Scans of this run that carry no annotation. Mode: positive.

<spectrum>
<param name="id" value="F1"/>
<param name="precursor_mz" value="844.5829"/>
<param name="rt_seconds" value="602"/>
<mass>844.5823 117.0920 563.3746 447.2906 505.3333 389.2517 679.4571 621.4194 737.4984 175.1332 186.1246 157.1037 795.5406 157.1221</mass>
<h>1.00 0.06 0.06 0.06 0.06 0.05 0.05 0.04 0.04 0.04 0.04 0.03 0.03 0.03</h>
</spectrum>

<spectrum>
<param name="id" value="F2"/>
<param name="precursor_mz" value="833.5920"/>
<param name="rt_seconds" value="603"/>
<mass>117.0909 175.1326 447.2928 505.3356 233.1749 389.2524 679.4599 115.0756 621.4193 737.5042 563.3779 157.1226 830.0654 157.1042</mass>
<h>1.00 0.83 0.81 0.68 0.65 0.58 0.57 0.53 0.52 0.47 0.45 0.44 0.44 0.39</h>
</spectrum>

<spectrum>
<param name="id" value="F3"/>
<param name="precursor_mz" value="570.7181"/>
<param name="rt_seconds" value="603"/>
<mass>570.7173 203.0927 447.2881 174.0724 232.1133 249.0604 505.3381 389.2481 247.0452 155.0801 365.1394 117.0920 251.0602 209.0333</mass>
<h>1.00 0.07 0.06 0.06 0.06 0.06 0.05 0.05 0.04 0.04 0.03 0.03 0.03 0.03</h>
</spectrum>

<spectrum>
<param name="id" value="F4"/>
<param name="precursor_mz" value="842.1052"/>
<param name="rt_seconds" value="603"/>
<mass>175.1330 505.3348 447.2916 563.3718 389.2502 621.4157 117.0913 737.5019 157.1233 679.4619 157.1037 186.1227 233.1738 795.5434</mass>
<h>1.00 0.97 0.81 0.79 0.73 0.71 0.69 0.59 0.59 0.56 0.51 0.51 0.41 0.37</h>
</spectrum>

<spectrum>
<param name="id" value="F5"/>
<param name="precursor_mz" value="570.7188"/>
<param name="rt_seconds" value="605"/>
<mass>570.7186 249.0603 232.1139 203.0904 307.1062 174.0721 247.0479 389.2484 209.0297 183.0775 155.0787 447.2904 505.3345 233.1118</mass>
<h>1.00 0.06 0.05 0.05 0.05 0.05 0.05 0.04 0.04 0.04 0.04 0.04 0.04 0.03</h>
</spectrum>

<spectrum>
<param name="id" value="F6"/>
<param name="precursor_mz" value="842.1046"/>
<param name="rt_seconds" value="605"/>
<mass>117.0917 621.4178 505.3323 563.3742 175.1330 679.4603 389.2513 447.2930 157.1040 186.1245 737.5035 795.5461 680.4662 215.1456</mass>
<h>1.00 0.91 0.78 0.78 0.75 0.73 0.72 0.67 0.54 0.51 0.45 0.43 0.42 0.38</h>
</spectrum>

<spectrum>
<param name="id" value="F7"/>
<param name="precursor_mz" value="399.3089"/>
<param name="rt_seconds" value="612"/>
<mass>399.3076 115.9636 117.9602 133.9746 149.9866 126.9636</mass>
<h>1.00 0.12 0.08 0.08 0.04 0.04</h>
</spectrum>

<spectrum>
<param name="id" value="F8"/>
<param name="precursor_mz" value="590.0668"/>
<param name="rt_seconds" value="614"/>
<mass>590.0654 389.2486 203.0930 447.2929 232.1124 505.3325 563.3790 174.0742 249.0629 209.0312 313.2014 423.1960 365.1404 481.2311</mass>
<h>1.00 0.06 0.06 0.06 0.06 0.05 0.05 0.04 0.04 0.03 0.03 0.03 0.03 0.03</h>
</spectrum>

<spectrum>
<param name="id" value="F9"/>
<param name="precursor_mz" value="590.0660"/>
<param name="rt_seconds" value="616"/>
<mass>590.0666 447.2921 563.3826 389.2501 203.0931 174.0731 505.3358 249.0644 117.0906 232.1138 438.2858 155.0763 307.1031 209.0296</mass>
<h>1.00 0.06 0.05 0.04 0.04 0.04 0.04 0.04 0.03 0.03 0.03 0.02 0.02 0.02</h>
</spectrum>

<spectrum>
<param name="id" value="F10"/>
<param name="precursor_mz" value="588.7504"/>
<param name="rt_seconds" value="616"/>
<mass>174.0733 558.0160 447.2934 232.1139 203.0941 155.0791 505.3312 313.1983 117.0907 389.2500 563.3779 331.2133 467.3105 249.0595</mass>
<h>1.00 0.93 0.90 0.71 0.68 0.64 0.63 0.53 0.53 0.53 0.53 0.45 0.38 0.36</h>
</spectrum>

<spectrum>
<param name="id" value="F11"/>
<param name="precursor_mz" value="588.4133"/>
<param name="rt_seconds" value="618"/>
<mass>447.2928 389.2511 505.3287 558.0169 232.1153 313.1988 563.3723 174.0740 331.2103 586.0429 409.2638 117.0908 438.7900 249.0608</mass>
<h>1.00 0.75 0.53 0.51 0.50 0.40 0.40 0.38 0.36 0.35 0.31 0.30 0.29 0.28</h>
</spectrum>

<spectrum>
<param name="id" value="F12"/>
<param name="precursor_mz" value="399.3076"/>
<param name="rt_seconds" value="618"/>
<mass>399.3070 115.9651 396.4184 397.4240 133.9744 116.9739</mass>
<h>1.00 0.10 0.07 0.06 0.05 0.05</h>
</spectrum>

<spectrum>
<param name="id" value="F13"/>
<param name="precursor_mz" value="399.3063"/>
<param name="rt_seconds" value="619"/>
<mass>399.3071 396.4149 115.9636 116.9747 118.9649 397.4200 126.9678 393.9801</mass>
<h>1.00 0.16 0.08 0.06 0.06 0.04 0.04 0.04</h>
</spectrum>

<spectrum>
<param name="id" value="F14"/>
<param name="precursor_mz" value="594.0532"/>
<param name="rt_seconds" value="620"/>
<mass>590.7357 591.0687 590.4002 591.4086 203.0936 174.0740 307.1014 249.0639 563.3788 247.0466 209.0339 505.3330 590.0654 204.0917</mass>
<h>1.00 0.87 0.47 0.25 0.21 0.19 0.18 0.15 0.13 0.13 0.12 0.12 0.11 0.11</h>
</spectrum>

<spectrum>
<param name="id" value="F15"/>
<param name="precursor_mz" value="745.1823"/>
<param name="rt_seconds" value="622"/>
<mass>745.1811 117.0919 467.3106 737.5029 447.2936 554.3766 621.4178 525.3484 496.3281 679.4592 554.8759 438.7916 186.1236 175.1334</mass>
<h>1.00 0.14 0.13 0.12 0.11 0.11 0.11 0.10 0.09 0.09 0.09 0.08 0.08 0.07</h>
</spectrum>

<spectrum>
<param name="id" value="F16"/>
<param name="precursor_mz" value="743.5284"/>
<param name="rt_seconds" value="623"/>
<mass>117.0926 496.3293 438.2864 447.2899 563.3736 621.4254 467.3091 438.7939 409.2670 380.2478 679.4678 525.8508 554.8699 389.2509</mass>
<h>1.00 0.72 0.70 0.65 0.63 0.57 0.50 0.50 0.48 0.47 0.43 0.40 0.39 0.38</h>
</spectrum>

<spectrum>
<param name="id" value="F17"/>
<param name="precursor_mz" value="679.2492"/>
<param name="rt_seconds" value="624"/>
<mass>365.1353 337.1049 366.1401 338.1088 367.1428</mass>
<h>1.00 0.53 0.31 0.11 0.04</h>
</spectrum>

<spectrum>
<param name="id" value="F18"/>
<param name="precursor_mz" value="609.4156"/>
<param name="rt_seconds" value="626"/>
<mass>609.4118 563.3708 174.0731 447.2903 505.3313 232.1121 233.1122 389.2516 467.3084 115.0762 313.1962 380.2456 607.4063 249.0610</mass>
<h>1.00 0.06 0.05 0.05 0.05 0.04 0.04 0.04 0.04 0.04 0.03 0.03 0.03 0.03</h>
</spectrum>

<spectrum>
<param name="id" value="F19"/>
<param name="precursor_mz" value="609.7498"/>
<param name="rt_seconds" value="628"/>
<mass>609.7480 174.0738 203.0928 232.1150 175.0701 447.2928 249.0642 261.1355 251.0584 563.3768 505.3284 389.2474 155.0799 117.0913</mass>
<h>1.00 0.17 0.14 0.11 0.11 0.11 0.10 0.10 0.10 0.09 0.08 0.08 0.08 0.07</h>
</spectrum>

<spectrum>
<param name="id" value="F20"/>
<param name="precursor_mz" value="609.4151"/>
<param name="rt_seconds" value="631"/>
<mass>609.4134 447.2937 389.2486 563.3791 232.1138 505.3354 174.0731 203.0925 249.0620 438.2876 380.2432 365.1459 209.0327 117.0915</mass>
<h>1.00 0.09 0.07 0.06 0.06 0.05 0.05 0.05 0.05 0.05 0.04 0.04 0.04 0.03</h>
</spectrum>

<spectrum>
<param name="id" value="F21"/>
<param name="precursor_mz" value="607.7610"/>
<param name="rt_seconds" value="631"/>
<mass>563.3806 447.2942 174.0727 203.0915 389.2506 232.1136 505.3362 409.2662 261.1351 438.2880 351.2244 117.0923 99.0816 467.3074</mass>
<h>1.00 0.93 0.84 0.69 0.63 0.61 0.52 0.48 0.46 0.45 0.43 0.42 0.39 0.38</h>
</spectrum>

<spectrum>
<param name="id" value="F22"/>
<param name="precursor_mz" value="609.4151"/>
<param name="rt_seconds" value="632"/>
<mass>609.4138 505.3346 447.2933 174.0726 232.1125 563.3772 389.2509 203.0937 117.0919 313.1984 175.1329 249.0613 261.1359 438.2871</mass>
<h>1.00 0.07 0.07 0.06 0.05 0.04 0.04 0.04 0.04 0.04 0.03 0.03 0.03 0.03</h>
</spectrum>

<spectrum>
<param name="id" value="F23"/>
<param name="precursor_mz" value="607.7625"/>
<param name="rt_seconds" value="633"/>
<mass>117.0910 505.3354 174.0722 563.3767 447.2918 389.2499 409.2653 232.1164 467.3086 203.0923 313.1967 380.2487 438.2887 233.1752</mass>
<h>1.00 0.92 0.84 0.82 0.80 0.77 0.69 0.51 0.50 0.50 0.49 0.46 0.43 0.40</h>
</spectrum>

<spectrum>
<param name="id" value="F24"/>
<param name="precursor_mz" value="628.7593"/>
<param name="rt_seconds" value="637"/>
<mass>628.7596 447.2901 621.4188 389.2501 409.2697 505.3338 115.0752 117.0907 174.0714 409.7695 467.3096 563.3742 438.2918 387.2341</mass>
<h>1.00 0.09 0.08 0.07 0.07 0.06 0.06 0.05 0.05 0.05 0.05 0.04 0.04 0.04</h>
</spectrum>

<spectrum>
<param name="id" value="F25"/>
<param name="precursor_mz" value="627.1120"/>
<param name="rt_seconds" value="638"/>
<mass>624.0323 625.0347 623.0289 447.2946 542.0081 563.3734 505.3370 438.2871 389.2487 380.2462 560.0164 175.1315 621.4100 478.0004</mass>
<h>1.00 0.16 0.12 0.09 0.08 0.07 0.05 0.05 0.05 0.04 0.04 0.04 0.04 0.03</h>
</spectrum>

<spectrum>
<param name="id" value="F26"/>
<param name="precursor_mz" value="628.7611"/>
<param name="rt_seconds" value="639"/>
<mass>628.7608 447.2909 621.4181 563.3719 505.3357 467.3067 409.2691 389.2480 438.2869 438.7890 380.2470 115.0757 232.1133 117.0903</mass>
<h>1.00 0.13 0.07 0.06 0.06 0.05 0.05 0.05 0.04 0.04 0.04 0.04 0.03 0.03</h>
</spectrum>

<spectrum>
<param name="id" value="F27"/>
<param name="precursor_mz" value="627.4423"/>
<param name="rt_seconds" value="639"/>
<mass>624.0319 625.0341 447.2882 505.3319 621.4156 389.2519 542.0106 563.3760 409.2626 117.0922 438.2860 174.0722 115.0748 467.3082</mass>
<h>1.00 0.19 0.16 0.16 0.15 0.15 0.11 0.10 0.09 0.09 0.09 0.08 0.07 0.07</h>
</spectrum>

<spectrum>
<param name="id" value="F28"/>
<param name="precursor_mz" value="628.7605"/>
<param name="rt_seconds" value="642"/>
<mass>628.7614 447.2911 389.2509 563.3742 621.4214 505.3363 409.2655 438.2876 117.0912 467.3080 496.3292 380.2474 232.1139 313.1976</mass>
<h>1.00 0.09 0.08 0.07 0.07 0.07 0.06 0.05 0.04 0.04 0.04 0.04 0.04 0.03</h>
</spectrum>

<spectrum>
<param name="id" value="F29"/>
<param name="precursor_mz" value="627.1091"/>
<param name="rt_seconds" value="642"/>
<mass>624.0326 447.2920 389.2501 505.3333 621.4169 563.3762 409.2657 438.2854 117.0914 467.3096 380.2484 371.2386 496.3308 331.2085</mass>
<h>1.00 0.32 0.28 0.26 0.22 0.21 0.18 0.14 0.14 0.14 0.13 0.13 0.12 0.12</h>
</spectrum>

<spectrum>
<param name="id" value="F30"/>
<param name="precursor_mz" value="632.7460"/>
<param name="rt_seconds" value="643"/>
<mass>629.4317 629.7662 629.0963 630.0992 174.0723 249.0603 203.0927 630.4370 261.1350 621.4221 563.3752 423.1884 481.2280 597.3101</mass>
<h>1.00 0.67 0.53 0.18 0.08 0.06 0.06 0.06 0.05 0.05 0.05 0.04 0.04 0.04</h>
</spectrum>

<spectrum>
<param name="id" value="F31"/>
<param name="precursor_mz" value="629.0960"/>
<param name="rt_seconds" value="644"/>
<mass>629.0959 447.2923 621.4191 563.3765 505.3333 409.2669 389.2520 438.2890 467.3087 117.0920 380.2478 313.2008 186.1247 175.1335</mass>
<h>1.00 0.08 0.06 0.06 0.05 0.05 0.05 0.05 0.04 0.04 0.03 0.03 0.03 0.03</h>
</spectrum>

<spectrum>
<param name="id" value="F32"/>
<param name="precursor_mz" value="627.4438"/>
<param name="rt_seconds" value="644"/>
<mass>624.0347 447.2931 389.2521 621.4174 563.3777 117.0908 505.3325 438.2884 175.1336 380.2473 467.3091 313.1999 409.2640 625.0360</mass>
<h>1.00 0.48 0.39 0.38 0.38 0.33 0.31 0.23 0.21 0.21 0.21 0.20 0.18 0.17</h>
</spectrum>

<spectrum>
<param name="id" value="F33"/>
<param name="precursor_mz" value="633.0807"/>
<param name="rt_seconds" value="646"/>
<mass>629.7643 629.4291 630.0978 174.0716 249.0627 629.0947 563.3755 630.4329 232.1148 247.0474 203.0928 365.1440 621.4208 447.2978</mass>
<h>1.00 0.85 0.41 0.17 0.17 0.14 0.13 0.13 0.11 0.10 0.10 0.09 0.09 0.08</h>
</spectrum>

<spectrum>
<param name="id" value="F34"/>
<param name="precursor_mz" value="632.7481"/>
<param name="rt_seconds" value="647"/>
<mass>629.4289 629.7661 629.0956 630.0999 630.4288 203.0928 232.1134 621.4164 174.0716 563.3759 628.7625 365.1448 307.1065 539.2699</mass>
<h>1.00 0.72 0.56 0.19 0.09 0.09 0.09 0.08 0.08 0.07 0.06 0.06 0.06 0.06</h>
</spectrum>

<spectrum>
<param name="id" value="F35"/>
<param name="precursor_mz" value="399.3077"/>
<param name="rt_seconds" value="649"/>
<mass>399.3096 115.9643 133.9731 396.4169 117.9596 397.2934 149.9885</mass>
<h>1.00 0.15 0.08 0.05 0.04 0.04 0.04</h>
</spectrum>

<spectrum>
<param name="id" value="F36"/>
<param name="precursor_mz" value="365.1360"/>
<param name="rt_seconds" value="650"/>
<mass>365.1356 243.0971</mass>
<h>1.00 0.14</h>
</spectrum>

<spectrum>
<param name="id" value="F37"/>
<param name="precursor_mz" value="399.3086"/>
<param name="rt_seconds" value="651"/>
<mass>399.3075 115.9662 133.9736 117.9595 116.9706</mass>
<h>1.00 0.13 0.06 0.05 0.04</h>
</spectrum>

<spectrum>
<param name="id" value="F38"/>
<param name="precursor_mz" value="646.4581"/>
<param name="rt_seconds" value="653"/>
<mass>337.1045 447.2938 409.2707 389.2512 621.4216 380.2465 505.3306 563.3768 175.1332 117.0912 186.1242 438.2896 496.3252 467.3072</mass>
<h>1.00 0.68 0.68 0.55 0.51 0.51 0.50 0.49 0.46 0.44 0.43 0.42 0.37 0.34</h>
</spectrum>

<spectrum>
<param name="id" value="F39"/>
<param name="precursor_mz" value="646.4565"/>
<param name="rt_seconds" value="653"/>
<mass>447.2894 505.3356 621.4197 563.3773 337.1053 389.2508 467.3097 117.0908 438.2896 409.2628 186.1255 496.8274 331.2078 175.1341</mass>
<h>1.00 0.87 0.72 0.72 0.70 0.70 0.69 0.66 0.57 0.55 0.47 0.45 0.39 0.37</h>
</spectrum>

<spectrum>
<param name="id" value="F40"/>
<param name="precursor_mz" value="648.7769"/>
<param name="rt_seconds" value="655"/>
<mass>648.7778 337.1042 447.2920 621.4193 389.2503 563.3732 438.2891 467.3107 496.3332 409.2649 117.0914 505.3330 380.2458 525.3519</mass>
<h>1.00 0.31 0.18 0.13 0.12 0.11 0.11 0.10 0.09 0.09 0.09 0.08 0.08 0.07</h>
</spectrum>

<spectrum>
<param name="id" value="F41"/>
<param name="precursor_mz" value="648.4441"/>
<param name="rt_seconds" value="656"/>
<mass>648.4434 447.2935 337.1039 389.2507 505.3347 621.4182 438.2878 563.3775 117.0916 409.2690 380.2461 467.3079 496.3308 351.2238</mass>
<h>1.00 0.11 0.11 0.09 0.08 0.07 0.07 0.06 0.06 0.06 0.05 0.05 0.04 0.03</h>
</spectrum>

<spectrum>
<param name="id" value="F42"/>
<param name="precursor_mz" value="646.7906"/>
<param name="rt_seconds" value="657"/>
<mass>447.2922 505.3338 389.2517 621.4179 563.3761 409.2664 467.3106 117.0916 438.2898 337.1053 496.3315 186.1239 313.2001 175.1328</mass>
<h>1.00 0.90 0.81 0.77 0.73 0.62 0.59 0.56 0.56 0.55 0.47 0.43 0.38 0.36</h>
</spectrum>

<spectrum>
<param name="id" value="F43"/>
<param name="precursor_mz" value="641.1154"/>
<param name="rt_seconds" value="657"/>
<mass>447.2928 389.2497 505.3340 438.2876 621.4168 409.2660 380.2460 117.0917 175.1340 467.3085 563.3751 496.3302 313.1988 233.1743</mass>
<h>1.00 0.94 0.70 0.66 0.64 0.63 0.61 0.59 0.56 0.56 0.50 0.47 0.43 0.39</h>
</spectrum>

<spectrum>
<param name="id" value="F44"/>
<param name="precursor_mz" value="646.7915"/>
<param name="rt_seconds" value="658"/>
<mass>447.2917 389.2513 505.3330 621.4205 438.2894 467.3106 563.3778 409.2676 337.1034 380.2474 117.0915 496.3297 175.1329 438.7885</mass>
<h>1.00 0.86 0.83 0.77 0.62 0.61 0.60 0.58 0.52 0.43 0.43 0.36 0.33 0.32</h>
</spectrum>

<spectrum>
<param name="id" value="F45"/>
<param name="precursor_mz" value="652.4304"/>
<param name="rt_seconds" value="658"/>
<mass>649.1137 648.7757 337.1044 649.4479 648.4442 203.0949 649.7839 249.0614 338.1068 563.3777 232.1151 621.4114 447.2945 481.2293</mass>
<h>1.00 0.86 0.59 0.39 0.16 0.11 0.10 0.10 0.09 0.09 0.08 0.08 0.08 0.07</h>
</spectrum>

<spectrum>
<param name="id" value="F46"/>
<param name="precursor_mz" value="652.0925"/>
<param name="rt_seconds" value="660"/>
<mass>648.7783 648.4433 649.1119 337.1055 649.4473 649.7795 648.1095 203.0933 307.1028 338.1099 621.4166 563.3773 249.0614 174.0710</mass>
<h>1.00 0.73 0.56 0.24 0.17 0.07 0.06 0.05 0.05 0.04 0.04 0.04 0.03 0.03</h>
</spectrum>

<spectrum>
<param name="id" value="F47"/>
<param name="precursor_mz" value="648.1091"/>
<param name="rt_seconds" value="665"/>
<mass>648.1088 337.1040 447.2920 621.4189 389.2496 505.3332 409.2654 117.0919 563.3737 438.2878 467.3094 380.2466 496.3287 175.1327</mass>
<h>1.00 0.13 0.12 0.10 0.10 0.09 0.08 0.07 0.06 0.06 0.05 0.04 0.04 0.04</h>
</spectrum>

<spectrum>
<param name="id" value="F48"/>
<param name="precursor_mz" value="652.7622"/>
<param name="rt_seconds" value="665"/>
<mass>337.1047 649.4476 649.1141 649.7796 338.1058 249.0620 621.4182 307.1023 174.0726 648.7758 481.2309 563.3795 175.0729 652.7562</mass>
<h>1.00 0.26 0.24 0.15 0.15 0.10 0.09 0.09 0.08 0.07 0.07 0.07 0.07 0.06</h>
</spectrum>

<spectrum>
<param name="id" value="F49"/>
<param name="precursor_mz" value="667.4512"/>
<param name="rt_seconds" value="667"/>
<mass>667.4540 505.3369 467.3130 447.2913 389.2531 115.0768 621.4166 563.3764 438.2940 380.2467 186.1258 409.2659 437.2797 409.7657</mass>
<h>1.00 0.10 0.09 0.08 0.07 0.07 0.07 0.06 0.06 0.06 0.06 0.05 0.05 0.04</h>
</spectrum>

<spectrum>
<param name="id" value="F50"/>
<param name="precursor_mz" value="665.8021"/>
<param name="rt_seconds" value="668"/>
<mass>447.2955 438.2883 117.0914 389.2528 563.3787 467.3156 621.4154 409.2635 505.3328 186.1259 175.1357 496.3278 233.1758 157.1046</mass>
<h>1.00 0.92 0.82 0.78 0.73 0.72 0.72 0.55 0.51 0.49 0.48 0.47 0.44 0.41</h>
</spectrum>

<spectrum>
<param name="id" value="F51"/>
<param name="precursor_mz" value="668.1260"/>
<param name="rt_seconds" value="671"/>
<mass>668.1254 409.2668 447.2924 621.4193 438.2885 389.2522 467.3100 380.2462 505.3345 563.3746 496.3273 467.8125 117.0911 409.7714</mass>
<h>1.00 0.16 0.12 0.12 0.12 0.10 0.09 0.09 0.09 0.08 0.07 0.07 0.06 0.06</h>
</spectrum>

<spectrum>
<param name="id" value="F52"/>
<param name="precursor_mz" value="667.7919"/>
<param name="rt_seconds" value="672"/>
<mass>667.7903 438.2891 621.4197 447.2935 505.3342 389.2502 563.3782 496.3307 467.3107 409.2657 117.0921 380.2468 351.2247 175.1331</mass>
<h>1.00 0.09 0.08 0.07 0.07 0.07 0.06 0.06 0.05 0.04 0.04 0.04 0.04 0.03</h>
</spectrum>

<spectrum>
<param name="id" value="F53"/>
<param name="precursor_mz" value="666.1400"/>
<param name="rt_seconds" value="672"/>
<mass>505.3319 621.4181 447.2935 563.3739 389.2510 467.3082 409.2702 438.2882 496.3313 175.1336 117.0914 380.2475 313.1963 525.3499</mass>
<h>1.00 0.98 0.97 0.88 0.84 0.79 0.62 0.57 0.55 0.54 0.53 0.51 0.47 0.42</h>
</spectrum>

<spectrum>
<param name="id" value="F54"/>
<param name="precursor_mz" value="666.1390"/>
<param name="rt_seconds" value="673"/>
<mass>447.2923 389.2497 505.3320 621.4167 563.3746 467.3110 409.2655 438.2868 175.1337 380.2473 496.3309 117.0921 438.7898 409.7686</mass>
<h>1.00 0.95 0.80 0.74 0.69 0.67 0.67 0.58 0.51 0.51 0.47 0.46 0.43 0.38</h>
</spectrum>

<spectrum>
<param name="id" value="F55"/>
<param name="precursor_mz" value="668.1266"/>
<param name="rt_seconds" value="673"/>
<mass>668.1258 447.2916 438.2876 505.3353 467.3094 409.2678 389.2524 563.3755 621.4167 117.0918 380.2479 525.3520 496.3296 554.3712</mass>
<h>1.00 0.12 0.11 0.11 0.11 0.11 0.10 0.10 0.09 0.08 0.08 0.07 0.07 0.06</h>
</spectrum>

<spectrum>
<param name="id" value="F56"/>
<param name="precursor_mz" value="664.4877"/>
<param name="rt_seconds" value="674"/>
<mass>447.2917 389.2502 409.2669 117.0912 467.3072 563.3752 621.4196 505.3327 438.2862 380.2455 496.3275 175.1328 331.2108 233.1747</mass>
<h>1.00 0.99 0.92 0.84 0.84 0.82 0.80 0.76 0.74 0.72 0.62 0.58 0.48 0.43</h>
</spectrum>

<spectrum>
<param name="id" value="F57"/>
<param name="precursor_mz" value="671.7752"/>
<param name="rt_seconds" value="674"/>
<mass>668.1253 668.4575 668.7916 667.7885 669.1282 174.0720 209.0332 203.0928 563.3715 621.4208 505.3289 249.0574 365.1458 232.1128</mass>
<h>1.00 0.77 0.36 0.13 0.11 0.06 0.06 0.05 0.05 0.05 0.05 0.04 0.04 0.04</h>
</spectrum>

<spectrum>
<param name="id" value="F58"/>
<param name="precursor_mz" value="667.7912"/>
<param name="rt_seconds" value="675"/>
<mass>667.7908 447.2927 505.3339 438.2887 621.4180 409.2673 563.3770 389.2498 117.0918 467.3115 380.2481 175.1341 496.3288 525.3501</mass>
<h>1.00 0.08 0.07 0.07 0.07 0.06 0.06 0.06 0.05 0.05 0.05 0.04 0.04 0.04</h>
</spectrum>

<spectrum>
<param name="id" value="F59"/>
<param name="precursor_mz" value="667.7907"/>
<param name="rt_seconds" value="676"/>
<mass>667.7904 505.3347 447.2924 438.2890 389.2507 563.3748 621.4205 467.3101 409.2670 117.0917 496.3278 380.2468 525.3516 351.2251</mass>
<h>1.00 0.07 0.07 0.07 0.07 0.07 0.06 0.06 0.06 0.05 0.04 0.04 0.04 0.03</h>
</spectrum>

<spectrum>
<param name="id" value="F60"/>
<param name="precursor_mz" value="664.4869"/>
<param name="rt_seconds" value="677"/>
<mass>621.4191 389.2513 447.2925 505.3350 438.2885 409.2675 563.3767 467.3075 117.0923 175.1333 380.2460 496.3314 438.7887 409.7710</mass>
<h>1.00 0.98 0.96 0.87 0.73 0.66 0.65 0.63 0.56 0.55 0.54 0.51 0.39 0.36</h>
</spectrum>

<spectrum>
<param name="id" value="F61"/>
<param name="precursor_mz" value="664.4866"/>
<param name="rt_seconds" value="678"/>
<mass>447.2918 563.3751 389.2501 409.2682 505.3330 621.4161 438.2872 496.3299 467.3094 380.2453 117.0919 438.7904 175.1327 186.1245</mass>
<h>1.00 0.84 0.82 0.77 0.74 0.65 0.65 0.62 0.57 0.51 0.51 0.41 0.38 0.36</h>
</spectrum>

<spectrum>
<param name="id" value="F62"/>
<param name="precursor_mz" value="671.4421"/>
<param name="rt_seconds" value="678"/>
<mass>668.1246 667.7910 668.4606 668.7935 669.1271 667.4537 563.3777 174.0723</mass>
<h>1.00 0.71 0.58 0.21 0.07 0.06 0.04 0.03</h>
</spectrum>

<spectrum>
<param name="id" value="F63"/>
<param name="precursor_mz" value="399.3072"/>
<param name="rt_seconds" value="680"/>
<mass>399.3073 352.6800 115.9662 264.0987 133.9774 353.6850 353.1755 262.0462 159.9730 344.6640 117.9610 265.1001</mass>
<h>1.00 0.13 0.11 0.08 0.06 0.05 0.05 0.04 0.04 0.04 0.04 0.04</h>
</spectrum>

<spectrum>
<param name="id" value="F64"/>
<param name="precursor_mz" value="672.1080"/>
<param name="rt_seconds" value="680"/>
<mass>668.4604 668.7922 669.1285 668.1256 307.1053 155.0805 365.1452 423.1852 672.1157 203.0929 621.4169 174.0713 481.2332 209.0323</mass>
<h>1.00 0.62 0.27 0.19 0.12 0.11 0.10 0.10 0.10 0.09 0.09 0.09 0.09 0.09</h>
</spectrum>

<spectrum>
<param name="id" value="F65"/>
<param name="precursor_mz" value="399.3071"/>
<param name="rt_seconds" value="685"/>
<mass>399.3097 115.9644 133.9726 116.9716 373.9626 397.2913 118.9675 247.9310 117.9574 311.9519 135.9723 296.9756</mass>
<h>1.00 0.13 0.06 0.05 0.05 0.04 0.04 0.04 0.04 0.04 0.04 0.04</h>
</spectrum>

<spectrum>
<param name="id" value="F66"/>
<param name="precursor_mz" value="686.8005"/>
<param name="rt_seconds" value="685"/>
<mass>686.8033 447.2919 467.3111 409.2612 438.2862 621.4276 389.2531 679.4562 496.3315 505.3318 563.3776 186.1254 525.3494 554.3740</mass>
<h>1.00 0.11 0.09 0.08 0.08 0.08 0.07 0.07 0.07 0.06 0.05 0.05 0.05 0.05</h>
</spectrum>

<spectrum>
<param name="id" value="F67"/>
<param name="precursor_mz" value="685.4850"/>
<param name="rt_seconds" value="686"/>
<mass>409.2658 505.3329 447.2919 563.3772 679.4595 467.3098 117.0917 389.2511 621.4228 380.2459 175.1323 496.3276 438.2907 409.7724</mass>
<h>1.00 0.96 0.94 0.93 0.89 0.87 0.84 0.72 0.70 0.63 0.63 0.62 0.61 0.57</h>
</spectrum>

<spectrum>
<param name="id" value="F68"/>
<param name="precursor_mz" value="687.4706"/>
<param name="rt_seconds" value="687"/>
<mass>687.4743 679.4602 438.2874 409.2663 380.2479 389.2536 563.3798 117.0905 467.3116 621.4236 505.3350 175.1336 525.3546 680.4669</mass>
<h>1.00 0.13 0.13 0.12 0.11 0.10 0.10 0.10 0.09 0.09 0.09 0.09 0.07 0.07</h>
</spectrum>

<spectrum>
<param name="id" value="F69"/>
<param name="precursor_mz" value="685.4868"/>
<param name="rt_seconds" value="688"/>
<mass>679.4584 438.2892 447.2928 409.2680 389.2496 117.0921 621.4180 467.3085 505.3349 563.3751 496.8305 186.1249 680.4672 175.1351</mass>
<h>1.00 0.94 0.94 0.84 0.80 0.78 0.76 0.67 0.63 0.58 0.57 0.55 0.49 0.46</h>
</spectrum>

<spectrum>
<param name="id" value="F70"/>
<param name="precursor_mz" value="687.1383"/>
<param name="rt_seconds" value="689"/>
<mass>687.1384 447.2900 679.4587 438.2881 563.3752 621.4162 389.2518 409.2682 467.3091 496.3307 505.3349 380.2451 117.0916 409.7687</mass>
<h>1.00 0.09 0.07 0.07 0.06 0.06 0.06 0.06 0.06 0.06 0.05 0.05 0.05 0.04</h>
</spectrum>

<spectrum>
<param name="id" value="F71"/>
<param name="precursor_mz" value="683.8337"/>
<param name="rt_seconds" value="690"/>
<mass>447.2934 409.2688 505.3355 467.3120 679.4593 389.2506 117.0921 621.4202 380.2459 438.2902 525.3521 563.3745 496.3300 525.8527</mass>
<h>1.00 0.87 0.84 0.81 0.79 0.78 0.74 0.66 0.60 0.58 0.52 0.47 0.45 0.42</h>
</spectrum>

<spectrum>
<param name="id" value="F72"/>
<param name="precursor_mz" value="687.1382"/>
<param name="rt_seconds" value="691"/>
<mass>687.1376 447.2935 438.2871 467.3079 679.4596 505.3342 409.2659 389.2516 496.3324 380.2487 621.4172 117.0917 563.3747 525.3526</mass>
<h>1.00 0.09 0.07 0.07 0.06 0.06 0.06 0.06 0.05 0.05 0.05 0.05 0.04 0.04</h>
</spectrum>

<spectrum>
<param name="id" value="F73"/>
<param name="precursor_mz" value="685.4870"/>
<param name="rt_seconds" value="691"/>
<mass>679.4596 467.3074 389.2516 438.2877 447.2936 505.3333 409.2689 117.0920 621.4162 563.3763 496.3308 438.7890 380.2462 175.1334</mass>
<h>1.00 0.89 0.86 0.86 0.78 0.78 0.76 0.75 0.71 0.59 0.58 0.50 0.49 0.46</h>
</spectrum>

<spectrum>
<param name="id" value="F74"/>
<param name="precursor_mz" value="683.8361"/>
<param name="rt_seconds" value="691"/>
<mass>447.2902 679.4601 389.2494 505.3339 496.3315 467.3090 438.2890 563.3751 621.4211 409.2679 117.0918 175.1333 438.7923 525.3497</mass>
<h>1.00 0.96 0.83 0.82 0.81 0.81 0.79 0.77 0.75 0.71 0.69 0.67 0.65 0.59</h>
</spectrum>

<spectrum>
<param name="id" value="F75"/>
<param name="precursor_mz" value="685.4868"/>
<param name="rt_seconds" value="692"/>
<mass>447.2932 438.2886 505.3342 679.4584 621.4193 409.2682 389.2510 467.3096 117.0923 563.3768 380.2461 175.1334 496.3298 351.2249</mass>
<h>1.00 0.93 0.87 0.84 0.81 0.80 0.75 0.73 0.70 0.70 0.69 0.50 0.49 0.43</h>
</spectrum>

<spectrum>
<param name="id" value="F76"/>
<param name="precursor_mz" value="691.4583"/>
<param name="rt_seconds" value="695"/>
<mass>687.8045 688.1417 687.4730 688.4745 688.8069 679.4652 174.0731 621.4191 687.1407 365.1435 447.2954 691.4573 688.0792 249.0613</mass>
<h>1.00 0.53 0.18 0.14 0.09 0.05 0.05 0.05 0.04 0.04 0.04 0.04 0.04 0.03</h>
</spectrum>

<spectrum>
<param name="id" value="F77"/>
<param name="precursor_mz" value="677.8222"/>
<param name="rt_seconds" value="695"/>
<mass>365.1352 337.1042 447.2929 409.2679 366.1419 438.2887 389.2488 505.3337 117.0909 380.2464 621.4094 467.3047 338.1058 175.1324</mass>
<h>1.00 0.66 0.28 0.24 0.23 0.22 0.19 0.19 0.18 0.14 0.14 0.13 0.12 0.11</h>
</spectrum>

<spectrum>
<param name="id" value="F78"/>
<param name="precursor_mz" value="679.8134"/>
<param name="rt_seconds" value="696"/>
<mass>365.1363 337.1050 447.2932 438.2874 505.3340 117.0917 389.2513 467.3097 409.2653 563.3748 366.1410 621.4182 380.2488 496.3279</mass>
<h>1.00 0.57 0.44 0.35 0.32 0.31 0.31 0.30 0.29 0.27 0.25 0.24 0.24 0.19</h>
</spectrum>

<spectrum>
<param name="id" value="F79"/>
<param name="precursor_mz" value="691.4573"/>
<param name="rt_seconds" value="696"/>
<mass>687.8082 688.1423 687.4712 688.4757 688.8067 687.1345 232.1127 679.4574 481.2327 691.4614 249.0610 447.2914 365.1465 505.3365</mass>
<h>1.00 0.56 0.26 0.22 0.06 0.06 0.05 0.05 0.04 0.04 0.04 0.04 0.03 0.03</h>
</spectrum>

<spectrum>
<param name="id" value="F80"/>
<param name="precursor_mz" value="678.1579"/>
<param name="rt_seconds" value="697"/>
<mass>365.1363 337.1064 366.1393 467.3069 438.2878 496.3291 409.2692 117.0908 389.2511 447.2952 380.2489 525.3557 505.3330 175.1356</mass>
<h>1.00 0.59 0.28 0.21 0.20 0.20 0.19 0.18 0.16 0.16 0.15 0.14 0.14 0.14</h>
</spectrum>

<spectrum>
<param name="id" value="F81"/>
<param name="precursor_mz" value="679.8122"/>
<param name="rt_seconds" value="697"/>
<mass>365.1363 337.1046 447.2934 409.2680 438.2908 496.3299 505.3334 563.3809 117.0916 366.1400 389.2510 525.3506 233.1750 467.3097</mass>
<h>1.00 0.52 0.49 0.38 0.35 0.33 0.33 0.32 0.28 0.24 0.22 0.22 0.21 0.21</h>
</spectrum>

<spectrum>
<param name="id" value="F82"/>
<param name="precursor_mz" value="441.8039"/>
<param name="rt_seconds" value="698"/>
<mass>259.0337 389.1732 333.1069 315.0956 371.1581 177.0294</mass>
<h>1.00 0.89 0.82 0.80 0.58 0.53</h>
</spectrum>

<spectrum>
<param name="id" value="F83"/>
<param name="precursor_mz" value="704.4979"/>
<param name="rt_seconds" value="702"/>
<mass>365.1367 438.2867 447.2905 115.0751 117.0907 389.2493 445.2751 467.3076 505.3450 563.3751 409.2654 621.4127 366.1358 525.3492</mass>
<h>1.00 0.15 0.15 0.13 0.12 0.11 0.11 0.10 0.09 0.09 0.09 0.09 0.08 0.08</h>
</spectrum>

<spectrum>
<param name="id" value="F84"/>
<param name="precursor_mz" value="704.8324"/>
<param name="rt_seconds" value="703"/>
<mass>365.1357 438.2874 366.1380 496.3309 438.7909 467.3108 409.2623 115.0761 505.3369 583.3961 687.1423 157.1068 233.1734 621.4086</mass>
<h>1.00 0.13 0.13 0.11 0.09 0.09 0.08 0.08 0.07 0.07 0.06 0.06 0.06 0.06</h>
</spectrum>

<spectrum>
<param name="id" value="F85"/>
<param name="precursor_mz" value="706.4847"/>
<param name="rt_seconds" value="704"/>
<mass>706.4877 365.1367 366.1417 389.2484 409.2680 175.1331 525.8508 447.2956 467.3085 679.4546 438.2873 380.2455 621.4265 438.7908</mass>
<h>1.00 0.51 0.12 0.09 0.07 0.07 0.06 0.06 0.06 0.06 0.06 0.05 0.05 0.05</h>
</spectrum>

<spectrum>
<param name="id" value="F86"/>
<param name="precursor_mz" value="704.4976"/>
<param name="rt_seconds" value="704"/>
<mass>365.1368 496.3338 366.1413 467.3067 447.2887 679.4661 117.0904 389.2498 438.2946 621.4179 525.3522 563.3724 351.2275 409.2660</mass>
<h>1.00 0.29 0.29 0.20 0.19 0.19 0.17 0.16 0.16 0.16 0.15 0.14 0.14 0.14</h>
</spectrum>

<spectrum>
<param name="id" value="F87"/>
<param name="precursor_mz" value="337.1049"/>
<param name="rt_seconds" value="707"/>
<mass>337.1045 335.1833</mass>
<h>1.00 0.09</h>
</spectrum>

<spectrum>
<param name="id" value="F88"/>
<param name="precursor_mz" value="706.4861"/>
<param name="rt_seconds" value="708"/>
<mass>706.4866 365.1357 447.2935 505.3354 409.2677 438.2911 496.3267 467.3073 679.4605 563.3786 621.4167 389.2510 351.2256 380.2465</mass>
<h>1.00 0.20 0.07 0.07 0.06 0.06 0.05 0.05 0.05 0.04 0.04 0.04 0.04 0.04</h>
</spectrum>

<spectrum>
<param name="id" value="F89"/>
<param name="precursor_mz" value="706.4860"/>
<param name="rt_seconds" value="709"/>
<mass>706.4852 365.1363 447.2930 389.2527 409.2665 679.4599 467.3091 438.2872 563.3762 380.2467 505.3335 621.4199 525.3516 186.1245</mass>
<h>1.00 0.16 0.07 0.06 0.06 0.05 0.05 0.05 0.05 0.04 0.04 0.04 0.04 0.03</h>
</spectrum>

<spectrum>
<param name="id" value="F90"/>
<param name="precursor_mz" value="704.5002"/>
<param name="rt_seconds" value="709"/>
<mass>365.1368 496.3325 447.2939 679.4593 467.3101 409.2685 438.2880 621.4163 389.2526 525.3511 563.3762 117.0913 186.1250 505.3323</mass>
<h>1.00 0.56 0.53 0.49 0.44 0.42 0.37 0.36 0.35 0.34 0.32 0.30 0.30 0.29</h>
</spectrum>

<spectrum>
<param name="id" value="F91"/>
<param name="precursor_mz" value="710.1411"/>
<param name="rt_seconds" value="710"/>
<mass>706.4854 706.8195 707.1550 707.4875 365.1365 706.1548 707.8283 366.1382</mass>
<h>1.00 0.92 0.61 0.24 0.23 0.11 0.09 0.07</h>
</spectrum>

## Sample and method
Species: Homo sapiens
MS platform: maXis
Preparation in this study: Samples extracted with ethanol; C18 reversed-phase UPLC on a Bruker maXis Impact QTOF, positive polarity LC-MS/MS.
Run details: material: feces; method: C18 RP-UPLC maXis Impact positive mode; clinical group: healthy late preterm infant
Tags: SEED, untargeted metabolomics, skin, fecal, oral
